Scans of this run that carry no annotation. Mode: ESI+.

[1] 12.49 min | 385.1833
strong (>30%): 123.038 255.122 383.174 383.203 385.182
medium (5-30%): 109.023 153.051 177.088 180.108 183.061 195.099 197.079 208.133 237.117 283.163 301.133 309.139 315.148

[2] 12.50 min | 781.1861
strong (>30%): 781.191
medium (5-30%): 107.964 156.963 207.032 247.203 251.085 270.151 278.111 309.126 335.119 339.169 356.065 372.100 377.265 434.802 565.252 614.262 659.515

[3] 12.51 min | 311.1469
strong (>30%): 311.143
medium (5-30%): 97.106 109.102 135.115 137.059 139.076 145.068 153.017 162.908 181.078 193.087 195.098 228.041 235.142 243.831 253.085 257.087 309.130

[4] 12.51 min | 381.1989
strong (>30%): 313.141 314.146 379.210
medium (5-30%): 121.066 151.071 177.091 179.104 209.080 228.041 251.088 252.927 257.076 271.044 323.139 339.159 342.185 379.177 379.264

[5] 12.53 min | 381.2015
strong (>30%): 177.087 313.144 379.176
medium (5-30%): 123.035 137.059 141.095 150.072 193.085 213.052 215.034 221.147 257.081 271.089 293.136 360.164 363.331 379.213 379.258

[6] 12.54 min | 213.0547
strong (>30%): 213.058
medium (5-30%): 83.929 128.068 128.964 141.988 152.062 152.094 155.088 172.974 173.973 184.052 185.060 185.097 186.064 195.146 198.069 201.087 211.081

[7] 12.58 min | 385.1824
strong (>30%): 385.182
medium (5-30%): 122.039 123.043 137.057 138.062 177.014 179.071 179.101 196.065 197.078 253.111 255.062 255.116 264.239 337.854 383.160 383.209 383.240

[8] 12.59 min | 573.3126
strong (>30%): 125.059 345.243 349.138 571.258 571.301
medium (5-30%): 81.030 82.949 115.965 120.045 137.056 211.095 237.105 243.175 312.132 313.164 346.246 413.179 515.424

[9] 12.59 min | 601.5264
strong (>30%): 345.241 599.495 601.527
medium (5-30%): 109.104 111.082 125.056 135.073 195.102 209.077 259.049 267.118 336.165 365.106 389.189 484.356 522.440 599.287 599.341

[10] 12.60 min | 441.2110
strong (>30%): 196.071 237.107 439.197 439.232 441.206
medium (5-30%): 80.947 123.038 137.054 167.068 235.088 237.147 239.091 239.128 251.125 288.887 309.133 327.212 439.338

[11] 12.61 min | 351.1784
strong (>30%): 349.140 351.175
medium (5-30%): 99.039 123.039 142.901 158.087 181.080 193.086 200.130 254.988 258.155 289.225 291.138 315.982 324.087 337.105 349.199 349.271

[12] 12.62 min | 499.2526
strong (>30%): 497.240 499.249
medium (5-30%): 123.041 151.120 169.043 179.076 187.005 195.104 235.136 237.109 245.031 253.105 255.132 259.070 260.095 295.063 351.141 369.191

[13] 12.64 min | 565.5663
strong (>30%): 282.278 309.324 310.313 565.571
medium (5-30%): 185.073 229.090 251.065 261.147 281.295 284.285 299.302 300.306 307.190 321.141 361.274 393.213 563.360 563.433

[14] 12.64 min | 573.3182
strong (>30%): 243.166 255.130 345.240 349.141
medium (5-30%): 157.124 197.081 237.096 281.136 317.209 346.249 346.987 369.989 477.750 536.835 540.283 571.278 571.309 571.476

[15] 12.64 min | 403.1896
strong (>30%): 335.135 401.174
medium (5-30%): 80.948 97.094 101.074 121.064 122.937 123.041 135.117 197.078 205.006 207.105 230.089 265.106 329.164 352.681 401.210 401.294

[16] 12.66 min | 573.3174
strong (>30%): 345.241 346.241
medium (5-30%): 81.028 121.097 122.105 123.041 143.962 177.090 202.939 219.135 243.174 284.296 305.030 315.139 349.145 402.199 487.216 553.438

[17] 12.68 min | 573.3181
strong (>30%): 137.057 195.096 197.075 243.169 345.242 570.290 571.259 571.334 571.467
medium (5-30%): 81.031 95.086 107.967 125.063 229.083 235.050 293.143 491.719 525.885

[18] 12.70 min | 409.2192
strong (>30%): 409.224
medium (5-30%): 97.100 179.064 191.065 197.079 209.078 223.203 229.084 239.096 279.123 281.122 295.144 324.183 328.954 335.181 349.213 355.177 407.216

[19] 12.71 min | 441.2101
strong (>30%): 80.948 177.090 237.114 251.126 439.189 439.229 441.213
medium (5-30%): 123.038 135.077 137.053 179.101 181.081 197.075 225.073 293.143 297.097 309.095 313.152

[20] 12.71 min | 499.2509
strong (>30%): 123.043 181.086 223.093 497.234 499.251
medium (5-30%): 114.065 190.900 197.093 207.049 217.758 237.106 255.120 259.099 293.126 328.798 439.245 449.982 496.220

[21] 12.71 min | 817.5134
strong (>30%): 587.537 591.498 817.522
medium (5-30%): 237.116 310.137 341.018 345.237 365.167 379.176 385.197 407.284 486.290 579.299 592.505 745.472 814.638 815.525 815.659

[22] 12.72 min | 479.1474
strong (>30%): 251.069
medium (5-30%): 120.994 131.074 141.054 177.087 204.106 221.079 243.182 249.109 252.069 268.032 269.079 283.174 295.153 347.153 384.071 476.459 477.241

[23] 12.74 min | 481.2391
strong (>30%): 251.066 269.079
medium (5-30%): 80.025 123.039 153.092 206.880 213.058 237.109 239.122 252.067 256.263 269.039 269.133 274.060 354.200 479.218 479.254 479.366

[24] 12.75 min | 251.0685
strong (>30%): 251.069
medium (5-30%): 80.948 113.057 119.957 151.076 163.076 168.951 179.067 192.136 193.082 217.042 220.072
weak (<5%): 168.201 194.084

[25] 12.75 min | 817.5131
strong (>30%): 591.499 593.497 817.517
medium (5-30%): 162.996 209.082 210.077 237.229 241.093 339.294 347.198 427.191 588.558 592.486 593.213 649.465 814.535 815.430 815.661

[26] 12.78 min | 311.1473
strong (>30%): 243.066 311.143
medium (5-30%): 123.044 132.989 137.059 163.071 169.048 179.071 183.062 193.083 215.032 221.119 223.094 235.171 237.161 257.079 309.130 309.170

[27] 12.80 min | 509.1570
strong (>30%): 251.069 265.081 269.081 281.080
medium (5-30%): 123.046 127.105 137.056 171.063 213.077 253.144 253.269 282.082 283.267 299.084 305.172 441.209 449.242 507.185

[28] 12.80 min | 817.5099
strong (>30%): 353.267 591.496 817.518
medium (5-30%): 211.099 235.103 263.162 271.117 311.146 321.227 353.812 377.205 401.212 408.850 417.207 587.546 588.568 707.524 815.451

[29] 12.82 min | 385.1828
strong (>30%): 121.061 123.043 179.066 255.120 383.167 383.205 385.182
medium (5-30%): 125.098 137.056 169.045 179.112 193.121 195.087 205.098 224.108 237.108 253.103 315.147

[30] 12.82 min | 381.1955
strong (>30%): 313.141 314.147 381.198
medium (5-30%): 123.041 139.074 141.019 163.077 181.068 187.039 219.105 230.052 253.107 257.079 259.094 272.105 323.179 379.166 379.254

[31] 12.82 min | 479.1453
strong (>30%): 251.069
medium (5-30%): 148.935 162.910 177.087 223.094 250.177 250.996 254.128 263.792 269.078 270.074 278.137 282.274 291.153 329.147 405.211 477.199 477.276

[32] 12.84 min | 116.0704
strong (>30%): 116.071
weak (<5%): 102.945

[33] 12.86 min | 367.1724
strong (>30%): 123.041 137.057 237.108 365.191
medium (5-30%): 82.941 121.061 137.122 140.039 152.003 179.069 181.086 209.079 235.135 239.105 279.125 291.158 311.179 365.150

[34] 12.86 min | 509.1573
strong (>30%): 251.070 265.087 281.078 282.081 299.090
medium (5-30%): 115.965 209.076 252.072 256.264 266.087 281.047 405.321 447.240 489.401 507.174 507.240 507.284 507.331

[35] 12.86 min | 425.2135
strong (>30%): 423.204 423.231 425.209
medium (5-30%): 123.044 124.014 124.078 181.089 199.090 205.078 237.109 239.124 255.127 265.111 301.086 310.003 321.165 351.171 423.166

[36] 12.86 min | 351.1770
strong (>30%): 115.070 181.081 193.085 349.147 349.234 351.177
medium (5-30%): 90.976 149.053 174.091 188.992 199.022 237.083 250.112 266.251 293.142 320.256 339.111 349.268

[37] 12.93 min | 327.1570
strong (>30%): 327.161
medium (5-30%): 90.976 155.084 211.075 225.091 239.070 241.049 253.086 255.066 259.097 271.095 285.116 297.112 325.162
weak (<5%): 193.082 227.075 244.886 257.078

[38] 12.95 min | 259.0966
strong (>30%): 229.049 259.097
medium (5-30%): 189.054 201.056 205.049 217.052 227.069 230.053 243.065 244.072
weak (<5%): 177.054 202.026 202.091 213.055 217.084 228.074 231.064 245.079

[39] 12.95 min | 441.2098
strong (>30%): 237.109 439.188 439.236 441.207
medium (5-30%): 80.948 123.044 136.045 138.063 165.060 181.084 195.138 209.078 230.095 235.131 251.128 295.143 311.142 404.206

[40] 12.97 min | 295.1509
strong (>30%): 179.065 237.112 252.070 295.154
medium (5-30%): 80.949 108.058 123.080 147.041 158.966 163.079 172.961 214.053 229.037 235.133 247.974 253.066 256.267 293.180

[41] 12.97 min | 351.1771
strong (>30%): 221.083 349.145 351.180
medium (5-30%): 123.120 178.959 181.081 228.752 231.117 237.077 237.114 263.165 279.123 291.154 293.136 298.074 307.131 349.042 349.205

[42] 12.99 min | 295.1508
strong (>30%): 295.155
medium (5-30%): 90.978 123.042 123.077 131.050 156.958 158.963 195.096 207.143 213.056 221.111 226.947 235.087 235.143 237.108 278.182 279.225 293.138

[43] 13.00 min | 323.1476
strong (>30%): 323.149
medium (5-30%): 235.134 281.080 282.082 321.128 321.164
weak (<5%): 145.104 148.960 169.041 213.054 241.054 243.065 255.063 259.899 261.889 279.900 300.102 321.092

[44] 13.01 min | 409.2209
strong (>30%): 291.161 349.195 351.177 407.207 407.234 409.217
medium (5-30%): 125.024 183.034 195.097 203.100 221.118 258.078 259.114 279.113 309.150 335.184 390.276 407.151

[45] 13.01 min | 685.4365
strong (>30%): 683.351 685.434
medium (5-30%): 179.070 194.994 196.067 196.106 197.079 211.094 251.089 254.120 265.111 401.198 471.786 516.454 574.880 622.379 683.319 683.489

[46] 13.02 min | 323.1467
strong (>30%): 323.147
medium (5-30%): 281.078 282.086 321.162
weak (<5%): 123.040 125.025 155.069 184.979 192.874 235.128 237.109 242.051 255.064 261.893 294.112 299.101 321.131 321.202

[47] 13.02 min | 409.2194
strong (>30%): 349.194 407.210 409.217
medium (5-30%): 123.043 137.058 166.062 181.080 183.037 195.098 237.103 239.090 289.140 335.148 350.216 351.197 379.073 407.173 407.324

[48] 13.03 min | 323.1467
strong (>30%): 323.146
medium (5-30%): 261.895 281.079 282.078 299.090 321.208
weak (<5%): 150.066 163.148 186.990 193.087 233.901 235.141 243.890 255.066 267.271 279.902 321.147 321.240

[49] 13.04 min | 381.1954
strong (>30%): 313.147 381.191
medium (5-30%): 149.057 163.074 209.079 217.121 245.074 251.132 253.104 257.088 267.129 271.096 321.164 322.165 338.342 379.171 379.201 379.247

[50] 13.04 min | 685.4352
strong (>30%): 685.444
medium (5-30%): 124.049 137.057 177.088 179.065 225.073 238.954 252.123 277.138 279.126 301.012 313.168 321.131 341.131 409.010 515.214 683.371 683.601

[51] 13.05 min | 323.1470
strong (>30%): 323.147
medium (5-30%): 165.069 213.055 281.079 282.080 321.131 321.173 321.201
weak (<5%): 98.918 169.060 181.084 221.115 237.112 239.070 241.052 255.068 261.892 265.160

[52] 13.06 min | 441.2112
strong (>30%): 123.041 137.058 197.079 209.075 211.140 251.135 253.117 294.142 311.147 439.197 439.230 441.207
medium (5-30%): 150.062 155.116 223.098 243.103 293.141 439.297

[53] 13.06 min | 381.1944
strong (>30%): 257.080 313.147 379.163 381.193
medium (5-30%): 123.044 125.022 137.059 163.077 168.040 184.890 197.074 227.109 251.123 253.110 255.119 295.148 307.156 379.205

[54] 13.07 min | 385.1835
strong (>30%): 123.046 137.057 255.127 295.152 385.183
medium (5-30%): 121.063 124.049 139.032 146.969 181.080 183.060 195.100 316.963 323.120 338.348 383.167 383.248 383.334

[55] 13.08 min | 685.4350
strong (>30%): 685.441
medium (5-30%): 89.064 123.047 137.097 153.093 211.085 219.091 223.095 226.055 313.231 334.984 351.994 379.213 419.350 443.194 586.944 624.232 683.329

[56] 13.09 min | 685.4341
strong (>30%): 685.436
medium (5-30%): 97.057 131.068 137.057 149.058 187.101 245.236 247.130 255.117 270.954 277.148 339.136 365.155 401.172 421.178 433.882 683.332 683.549

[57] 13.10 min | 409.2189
strong (>30%): 407.196 409.221
medium (5-30%): 90.974 123.039 126.985 137.060 156.004 163.073 179.101 181.086 205.088 224.079 237.110 291.152 333.163 337.214 367.182 407.241

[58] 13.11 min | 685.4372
strong (>30%): 685.437
medium (5-30%): 683.340
weak (<5%): 123.043 181.081 195.099 197.078 253.103 283.107 285.078 293.151 295.154 305.256 351.172 353.300 383.178 425.360 431.106 683.558

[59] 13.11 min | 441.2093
strong (>30%): 123.042 181.082 439.194 441.213
medium (5-30%): 80.947 104.996 154.059 165.052 177.099 193.081 206.088 233.151 239.990 251.122 255.119 277.033 279.117 351.174

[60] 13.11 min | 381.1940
strong (>30%): 209.075 257.079 313.144 381.193
medium (5-30%): 80.948 123.039 125.022 188.048 197.081 215.033 234.061 241.095 245.082 285.116 295.148 315.153 323.157 325.138

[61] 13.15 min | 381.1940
strong (>30%): 257.085 313.146 379.175 381.196
medium (5-30%): 115.963 123.042 137.057 145.000 178.081 179.100 193.086 233.155 237.113 245.084 267.118 271.101 313.113 321.162

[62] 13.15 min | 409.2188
strong (>30%): 193.084 407.172 407.231 409.221
medium (5-30%): 94.039 99.043 121.063 161.096 197.094 209.083 209.115 237.106 244.937 279.120 293.175 351.180 353.156 406.319

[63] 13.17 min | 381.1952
strong (>30%): 313.144 379.175 381.192
medium (5-30%): 123.041 135.084 163.074 179.072 179.110 195.103 209.082 215.040 216.038 230.090 257.080 314.131 321.168 379.244 379.269

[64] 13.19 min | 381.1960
strong (>30%): 313.142 379.174
medium (5-30%): 80.947 124.047 154.055 208.107 209.080 249.107 255.108 257.082 265.048 271.087 291.196 303.150 314.146 321.127 363.137 379.246

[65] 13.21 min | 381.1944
strong (>30%): 209.078 313.143 314.141 379.174
medium (5-30%): 80.050 124.062 203.032 223.016 257.076 267.118 271.070 271.097 293.138 305.212 313.102 321.157 323.140 379.241

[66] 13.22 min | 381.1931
strong (>30%): 313.143 379.205 381.194
medium (5-30%): 109.092 158.969 164.081 181.086 193.085 223.094 253.103 257.080 259.084 263.126 301.019 307.149 314.149 379.177 379.249

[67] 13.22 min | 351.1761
strong (>30%): 123.041 349.134 349.194 351.174
medium (5-30%): 83.011 107.007 115.087 123.080 124.089 167.065 216.927 219.090 235.133 237.114 256.099 277.184 291.074 293.146

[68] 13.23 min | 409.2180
strong (>30%): 235.131 407.193 407.238 409.219
medium (5-30%): 121.065 147.116 163.072 195.102 196.076 205.124 237.113 239.123 288.025 296.160 321.166 331.155 337.124 407.272

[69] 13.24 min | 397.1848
strong (>30%): 207.102 395.169 395.203 397.190
medium (5-30%): 121.060 123.039 137.057 150.063 165.048 181.086 197.079 212.151 213.108 232.911 239.085 335.184 336.263 341.163

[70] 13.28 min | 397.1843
strong (>30%): 209.078 283.113 337.172 395.168 395.204 397.186
medium (5-30%): 121.060 135.080 193.087 197.118 207.100 221.120 229.087 233.116 237.107 295.122 327.136 337.142

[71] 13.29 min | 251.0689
strong (>30%): 251.070
medium (5-30%): 82.945 109.064 111.003 192.107 193.085 195.101 206.126
weak (<5%): 153.043 165.094 191.113 193.154 208.964 213.053 244.872 249.107

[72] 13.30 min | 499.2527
strong (>30%): 121.064 183.060 497.235 499.249
medium (5-30%): 97.065 154.051 165.053 179.071 187.037 195.098 209.074 237.110 239.128 253.106 267.106 268.097 363.185 398.212

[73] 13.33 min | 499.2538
strong (>30%): 123.041 181.083 259.103 497.237 499.258
medium (5-30%): 163.111 165.051 205.083 225.105 237.109 239.128 295.160 307.223 423.198 441.220 456.278 496.357 497.371

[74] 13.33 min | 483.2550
strong (>30%): 259.096 481.245 483.261
medium (5-30%): 128.062 140.047 181.086 189.057 235.134 237.147 268.115 271.158 293.163 309.142 317.214 321.141 351.174 481.201 481.344

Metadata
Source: Citrus sinensis
Instrument: maXis 4G
Preparation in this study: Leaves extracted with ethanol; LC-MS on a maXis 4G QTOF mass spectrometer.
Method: maXis 4G LC-MS
Material: leaf
Extract: ethanol
Data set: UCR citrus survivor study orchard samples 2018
